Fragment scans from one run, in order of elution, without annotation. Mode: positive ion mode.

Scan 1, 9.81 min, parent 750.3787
Small (<15%)	184.887 186.994 209.143 227.201 269.013 346.806 417.822 445.937 654.330 667.014 693.368 694.392 695.372 699.495 708.671
Medium (15-50%)	709.490 710.377 711.367 712.373 712.419
Large (>50%)	709.380 711.402

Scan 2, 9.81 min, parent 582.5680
Small (<15%)	103.051 123.119 147.089 159.082 184.885 187.001 194.939 222.786 254.281 268.995 279.952 284.284 300.314 310.317 358.920 371.180
Medium (15-50%)	281.295 283.288 537.539 538.551
Large (>50%)	282.284 299.310

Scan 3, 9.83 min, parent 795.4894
Small (<15%)	130.166 134.078 136.115 147.096 173.019 175.125 175.144 176.119 346.791 384.801 405.100 460.329 579.791 634.124 635.116 636.977 642.434 685.452 735.269 753.504 792.518
Large (>50%)	133.077

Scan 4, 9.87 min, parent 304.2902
Small (<15%)	67.049 91.054 133.038 159.102 213.273 263.156 301.096 302.177
Medium (15-50%)	93.060 123.091 126.112 132.930 136.118 140.979 173.852 184.890 185.068 213.242 214.244 215.170 232.950
Large (>50%)	212.242

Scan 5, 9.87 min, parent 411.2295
Small (<15%)	122.093 149.030 184.890 203.122 217.123 238.141 257.050 261.086 266.882 279.101 303.163 331.244 332.216 337.215 340.267 351.238 371.163
Medium (15-50%)	137.131 147.091 330.249 330.276
Large (>50%)	329.242

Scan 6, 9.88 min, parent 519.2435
Medium (15-50%)	105.004 107.087 148.097 193.149 251.049 257.047 275.168 307.107 307.137 309.112 323.173 329.240 337.850 359.168 364.168 420.244 439.376 471.407 475.295 516.402
Large (>50%)	363.170 517.372

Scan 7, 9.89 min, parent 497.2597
Medium (15-50%)	83.912 129.991 133.076 133.824 212.093 235.055 259.159 273.317 309.137 357.149 359.157 371.406 385.218 413.250 414.184 414.994 445.223 494.583
Large (>50%)	147.095 184.890 441.218 442.220

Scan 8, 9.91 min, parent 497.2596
Small (<15%)	225.908 242.172 271.971 329.017 367.962 386.175 441.318
Medium (15-50%)	219.171 264.057 292.130 292.899 310.888 331.244 384.961 424.401 427.232 441.084 455.194 475.193 494.555
Large (>50%)	441.222 442.223

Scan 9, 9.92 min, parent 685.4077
Small (<15%)	132.063 147.092 184.064 184.887 323.149 324.104 400.658 403.475 497.274 512.367 521.272 576.425 585.720 600.330 601.261 602.476 607.072 682.132 683.284 683.614
Medium (15-50%)	520.271
Large (>50%)	519.266

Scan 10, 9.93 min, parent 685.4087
Small (<15%)	148.099 214.259 266.918 308.885 364.320 364.438 445.140 454.990 497.277 497.297 498.299 519.163 520.197 521.263 523.281 532.368 555.327 580.768 601.262 683.290
Medium (15-50%)	520.269
Large (>50%)	519.264

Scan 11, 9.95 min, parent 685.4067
Small (<15%)	132.072 147.092 254.988 270.275 306.990 319.139 321.271 358.215 371.866 375.973 378.944 384.012 497.260 519.382 519.980 521.280 525.372 603.314 627.386 683.439
Medium (15-50%)	520.270
Large (>50%)	519.265

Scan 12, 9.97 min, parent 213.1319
Large (>50%)	92.050 105.000 110.058 120.078 122.096 129.991 130.059 132.147 133.075 142.080 169.112 170.078 172.118 181.105 182.098 183.091 188.138 197.113 198.131 199.123 211.092 211.136

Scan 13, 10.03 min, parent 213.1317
Medium (15-50%)	118.064 120.085 122.093 123.102 126.045 132.106 133.082 138.090 154.065 156.081 159.059 170.081 173.123 181.078 183.099 184.098 185.114 186.100 194.070 198.133
Large (>50%)	196.109 197.107

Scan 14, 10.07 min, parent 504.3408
Small (<15%)	125.958 184.987 230.993 254.991 291.158 348.270 349.185 393.205 404.239 405.238 421.243 459.305 460.322 502.338
Medium (15-50%)	133.075 235.054 291.112 292.123 348.189 403.241 501.371
Large (>50%)	347.180

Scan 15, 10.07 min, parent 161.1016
Small (<15%)	81.026 92.048 104.048 105.065 105.917 118.055 120.086 121.091 134.102 143.059 145.135 148.108
Medium (15-50%)	119.059 133.074 145.078 146.101
Large (>50%)	131.060 132.070 146.082

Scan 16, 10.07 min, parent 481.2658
Large (>50%)	104.996 128.953 137.094 138.050 154.156 172.107 184.169 184.887 184.917 211.982 227.203 231.072 236.982 253.181 271.070 316.201 317.146 371.154 399.325 401.131 422.227 466.171

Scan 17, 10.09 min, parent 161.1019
Small (<15%)	53.023 104.052 118.051 118.068 119.062 120.994 121.093 123.093 128.047 130.955 133.073 144.085 144.102 146.003 146.863 147.101 148.112 159.087
Medium (15-50%)	145.079 146.082
Large (>50%)	131.064 132.069

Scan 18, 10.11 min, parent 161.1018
Small (<15%)	60.082 70.995 105.055 107.070 120.077 133.036 133.071 134.040 134.095 135.143 144.989 147.099 148.104 159.092
Medium (15-50%)	119.057 131.061 146.082
Large (>50%)	132.069 145.077

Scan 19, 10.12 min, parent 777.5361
Medium (15-50%)	57.061 129.987 151.132 175.131 184.895 378.983 388.884 400.104 448.010 466.652 478.110 525.786 529.870 535.023 590.755 630.209 633.163 690.524 733.528 772.990 775.496
Large (>50%)	119.060

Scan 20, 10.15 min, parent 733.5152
Medium (15-50%)	251.151 405.757 627.316
Large (>50%)	371.157 385.233 419.213 457.360 457.994 495.258 543.043 560.061 570.372 597.103 613.936 638.337 652.935 685.584 695.629 698.112 714.399 730.310 731.492

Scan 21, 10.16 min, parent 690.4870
Small (<15%)	201.072 367.046 430.894 466.919 555.683 579.043 620.710 650.437 685.970
Medium (15-50%)	164.951 284.056 345.167 401.960 466.021 516.692 550.235 576.887 658.005 688.284 688.417 688.474
Large (>50%)	687.447

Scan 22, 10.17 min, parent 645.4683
Medium (15-50%)	172.110 177.121 186.891 189.138 255.229 257.040 296.962 333.213 346.154 414.795 485.101 497.377 558.477 565.408 574.287 585.377
Large (>50%)	441.214 497.287 498.275 566.434 623.894 643.483

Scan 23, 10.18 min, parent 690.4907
Medium (15-50%)	147.089 203.136 219.065 354.877 428.087 429.260 462.943 502.912 605.423 635.461
Large (>50%)	250.080 309.182 343.131 371.161 371.881 413.286 551.579 616.456 686.482 687.435 687.505 688.442

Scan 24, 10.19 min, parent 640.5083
Medium (15-50%)	107.972 117.087 119.058 133.081 154.169 170.959 177.120 269.948 291.882 311.324 325.075 327.334 341.358 342.314 403.309 416.965 481.299 579.417 623.506 627.432
Large (>50%)	497.275 497.304

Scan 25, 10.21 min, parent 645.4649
Medium (15-50%)	128.960 132.068 182.892 224.884 229.988 299.112 346.810 351.138 379.022 429.286 459.349 471.218 498.766 515.293 526.471 533.347 643.601
Large (>50%)	175.123 441.217 497.322 498.285 643.537

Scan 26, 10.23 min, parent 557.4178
Large (>50%)	129.989 130.016 175.120 185.892 195.998 230.923 242.937 261.909 265.925 322.312 322.923 363.212 373.959 375.190 386.233 445.865 446.886 457.266 478.877 488.378 499.240 501.446

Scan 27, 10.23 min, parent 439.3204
Medium (15-50%)	147.106 161.107 171.867 174.022 175.070 195.111 215.068 217.079 229.939 247.224 252.170 301.075 307.154 310.880 327.125 331.879 393.197 397.182
Large (>50%)	176.132 357.152 379.318 437.240

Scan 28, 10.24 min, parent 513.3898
Large (>50%)	129.986 133.093 147.087 148.095 184.882 185.897 187.002 224.886 277.217 285.818 286.723 291.899 317.057 347.784 365.068 371.155 372.012 386.667 403.321 422.710 429.339 511.378

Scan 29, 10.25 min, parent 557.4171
Large (>50%)	133.075 133.091 175.133 211.094 226.886 229.903 245.890 247.292 254.271 263.892 372.172 383.144 395.232 414.276 419.870 493.127 519.278 540.542 552.443 554.867 555.354 555.472

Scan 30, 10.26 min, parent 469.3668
Large (>50%)	59.917 158.848 175.123 204.928 208.907 222.127 244.962 259.107 266.918 272.250 293.317 294.350 305.998 365.124 383.035 383.202 385.077 385.256 385.291 387.218 388.170 467.554

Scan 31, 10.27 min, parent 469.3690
Large (>50%)	121.100 133.086 140.972 184.906 216.017 221.080 282.106 284.955 292.766 301.141 305.171 327.089 359.172 361.021 363.072 372.330 385.187 386.190 397.150 398.868 467.356 467.507

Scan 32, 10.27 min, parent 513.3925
Medium (15-50%)	104.992 128.955 174.978 185.015 193.003 225.896 249.885 261.112 297.154 315.184 329.160 348.916 350.992 369.787 371.153 409.189 435.483
Large (>50%)	147.087 184.894 264.895 266.892 511.387

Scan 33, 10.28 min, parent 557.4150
Large (>50%)	104.992 133.073 184.890 186.997 224.880 245.903 266.895 278.822 296.017 310.909 332.949 348.794 412.215 419.855 439.181 476.146 478.867 517.732 538.451 554.371 555.401 555.446

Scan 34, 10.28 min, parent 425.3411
Medium (15-50%)	119.067 184.890 214.095 255.153 266.912 292.266 299.177 347.028 363.178 371.138
Large (>50%)	95.087 213.116 244.949 245.074 263.072 269.070 279.091 316.151 343.124 385.180 386.182 398.098

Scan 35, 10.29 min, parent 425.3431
Medium (15-50%)	129.985 261.102 268.057 385.214 423.189 423.758
Large (>50%)	176.135 263.164 275.858 279.101 293.059 301.170 337.062 342.273 343.143 343.216 344.208 350.925 385.179 423.328

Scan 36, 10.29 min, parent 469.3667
Large (>50%)	127.959 147.089 150.097 171.143 175.128 184.892 185.898 200.132 237.142 262.057 303.146 324.820 331.144 333.272 342.317 365.851 385.180 386.183 427.031 429.285 434.978 467.207

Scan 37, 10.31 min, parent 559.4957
Small (<15%)	159.998 184.891 204.925 225.140 226.165 241.149 296.993 315.183 327.175 337.003 361.165 368.942 448.093 475.365 503.309 511.970 516.312 519.260 519.466 557.329
Medium (15-50%)	129.991
Large (>50%)	557.441

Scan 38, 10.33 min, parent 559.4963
Medium (15-50%)	104.996 156.006 158.105 228.891 233.043 236.988 293.034 306.161 308.790 315.211 363.765 369.163 423.814 457.286 473.339 479.861 504.969 520.259 522.834 556.423 557.300
Large (>50%)	557.441

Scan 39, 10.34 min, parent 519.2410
Medium (15-50%)	129.996 186.888 197.023 251.046 331.846 361.183 380.194 414.790 435.163 446.772 457.303 465.247 490.713 516.363
Large (>50%)	175.141 184.892 185.894 307.122 357.146 363.179 437.250 517.371

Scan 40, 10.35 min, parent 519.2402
Medium (15-50%)	142.941 163.036 175.125 184.892 186.999 221.073 239.080 265.879 291.889 307.907 357.148 417.301 431.780 457.372 500.364 504.463 515.656 516.337 516.401 517.270 517.459
Large (>50%)	517.371

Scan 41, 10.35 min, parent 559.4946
Small (<15%)	184.892 271.151 307.059 313.895 357.090 368.273 372.138 395.297 449.053 481.258 554.155
Medium (15-50%)	175.128 225.142 246.789 307.826 425.280 436.845 469.090 478.909 479.031 525.885
Large (>50%)	557.442

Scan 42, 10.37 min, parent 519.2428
Small (<15%)	160.190 332.383
Medium (15-50%)	105.002 172.972 251.138 282.841 287.971 329.229 357.153 363.191 364.183 377.243 389.465 395.967 417.375 425.294 432.323 437.216 438.236 471.260 517.316
Large (>50%)	517.375

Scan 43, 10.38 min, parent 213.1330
Medium (15-50%)	106.857 108.083 121.082 131.057 133.070 155.082 157.077 157.097 172.102 179.074 182.088 195.089 197.097 197.121 198.118 209.097
Large (>50%)	65.955 122.096 129.988 150.115 209.860 211.120

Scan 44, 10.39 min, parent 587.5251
Large (>50%)	282.989 291.889 307.137 338.927 343.157 387.188 401.299 405.073 407.109 418.506 419.100 429.204 483.422 541.456 553.778 557.923 559.342 563.290 569.751 585.465 585.522 585.556

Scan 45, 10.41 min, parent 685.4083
Medium (15-50%)	382.249 445.529 475.508 520.266 551.635 574.491 605.416 608.434 609.401 609.985 640.164 670.371 671.288 683.134
Large (>50%)	519.264 553.326 609.523 617.740 630.323 671.664 683.419 683.550

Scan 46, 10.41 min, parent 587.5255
Large (>50%)	129.996 190.980 300.933 343.134 343.223 358.170 370.846 438.464 460.405 487.201 495.930 499.386 518.773 529.613 529.860 529.906 530.382 532.340 547.905 569.545 585.357 585.550

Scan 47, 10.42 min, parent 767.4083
Small (<15%)	62.981 102.126 108.084 184.892 359.903 443.039 520.269 567.700 568.776 575.359 677.330 686.361 686.539 688.429 714.584 727.480 763.734 764.531 764.872
Medium (15-50%)	686.447 687.434
Large (>50%)	685.446

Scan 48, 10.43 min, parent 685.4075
Medium (15-50%)	279.965 293.991 479.332 493.126 497.029 510.796 520.293 539.650 547.355 579.502 580.551 590.028 608.899 636.097 664.468 672.557 683.539
Large (>50%)	518.954 519.273 520.261 553.330 683.486

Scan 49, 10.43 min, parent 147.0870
Small (<15%)	52.983 78.058 81.045 92.053 95.866 104.044 106.033 120.067 121.963 129.957 131.980 133.070 133.127 134.104 135.108 145.075
Medium (15-50%)	119.062 131.061
Large (>50%)	132.068

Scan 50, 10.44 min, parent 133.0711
Medium (15-50%)	81.070 86.060 106.064 117.059 118.060 119.071 120.955 131.038
Large (>50%)	92.052 121.091 131.061

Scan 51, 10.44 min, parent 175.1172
Small (<15%)	58.080 73.970 89.090 90.863 105.057 106.068 117.061 118.062 119.058 133.068 134.097 139.822 145.076 146.083 147.084 147.103 158.107 159.093 160.098 161.099
Medium (15-50%)	131.061
Large (>50%)	132.070

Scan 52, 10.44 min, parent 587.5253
Large (>50%)	129.989 153.092 184.890 186.988 188.034 235.137 250.004 262.969 322.969 380.098 414.993 469.301 481.921 500.373 530.890 543.167 545.162 576.261 584.275 585.438 585.501 585.544

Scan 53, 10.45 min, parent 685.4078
Large (>50%)	437.828 495.290 496.274 497.269 519.269 608.412 609.389 657.695 683.454

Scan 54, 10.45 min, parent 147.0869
Small (<15%)	50.933 55.075 71.996 82.040 88.014 92.056 102.934 104.050 105.057 113.892 120.080 121.966 130.064 133.048 133.073 134.087 145.077
Medium (15-50%)	119.061
Large (>50%)	131.061 132.070

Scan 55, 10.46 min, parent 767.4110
Small (<15%)	102.128 103.126 104.989 108.085 184.888 268.992 389.951 439.152 519.252 608.896 653.932 685.608 686.568 687.451 688.446 689.486 690.107 691.320 703.449 765.149
Medium (15-50%)	686.441
Large (>50%)	685.440

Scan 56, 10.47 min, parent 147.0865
Small (<15%)	48.981 52.013 53.018 64.891 70.989 92.049 92.995 104.049 105.054 119.060 120.065 121.065 124.071 133.073 134.105
Large (>50%)	131.062 132.069

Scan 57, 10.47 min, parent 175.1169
Small (<15%)	54.009 56.986 58.044 103.889 104.045 106.141 113.139 117.069 119.070 126.113 130.851 131.936 132.045 146.083 146.107 159.100 167.946
Medium (15-50%)	131.063 133.076 145.082 160.103
Large (>50%)	132.070

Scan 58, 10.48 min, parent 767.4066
Small (<15%)	102.129 104.990 222.971 322.804 382.862 415.985 485.305 496.009 538.975 598.745 671.359 685.591 688.469 689.465 695.994 703.453 728.536
Medium (15-50%)	687.446
Large (>50%)	685.444 686.448

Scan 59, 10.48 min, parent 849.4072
Small (<15%)	104.993 130.169 186.145 186.995 188.008 254.989 339.422 586.969 626.837 639.180 670.581 679.100 685.560 685.605 686.294 688.455 689.473 845.603 846.974
Medium (15-50%)	687.460
Large (>50%)	685.446 686.444

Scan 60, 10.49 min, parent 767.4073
Small (<15%)	101.077 102.127 103.137 228.996 293.995 519.272 629.655 653.215 670.805 673.491 683.660 685.635 685.736 686.551 687.065 688.447 688.465 692.079 722.075
Medium (15-50%)	686.448 687.450
Large (>50%)	685.447

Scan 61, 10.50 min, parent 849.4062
Small (<15%)	104.996 186.131 186.998 187.097 187.127 188.000 188.132 228.990 291.365 471.273 684.347 684.779 686.374 686.582 687.591 688.474 689.437 703.493 837.282
Medium (15-50%)	687.445
Large (>50%)	685.445 686.451

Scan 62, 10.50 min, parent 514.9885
Small (<15%)	53.075 128.954 168.897 189.000 199.038 224.906 271.010 271.112 272.019 292.945 294.012 306.910 307.903 348.897 402.766 481.826 513.419
Medium (15-50%)	104.993 184.896 188.006
Large (>50%)	186.998 269.006

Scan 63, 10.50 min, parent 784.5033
Small (<15%)	81.956 106.069 111.943 123.165 186.993 228.935 233.049 244.955 246.957 253.982 266.888 270.005 430.904 517.158 555.838 620.413 623.478 705.525
Medium (15-50%)	119.063 269.000 640.963
Large (>50%)	122.096

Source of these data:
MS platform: impact
Method: injection 10 uL
Extract: aerosol headspace collection
Material: sea spray aerosol
Data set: CAICE CARB C18 Aerosol Headspace Samples Maxis Impact LCMS Runs
Accession: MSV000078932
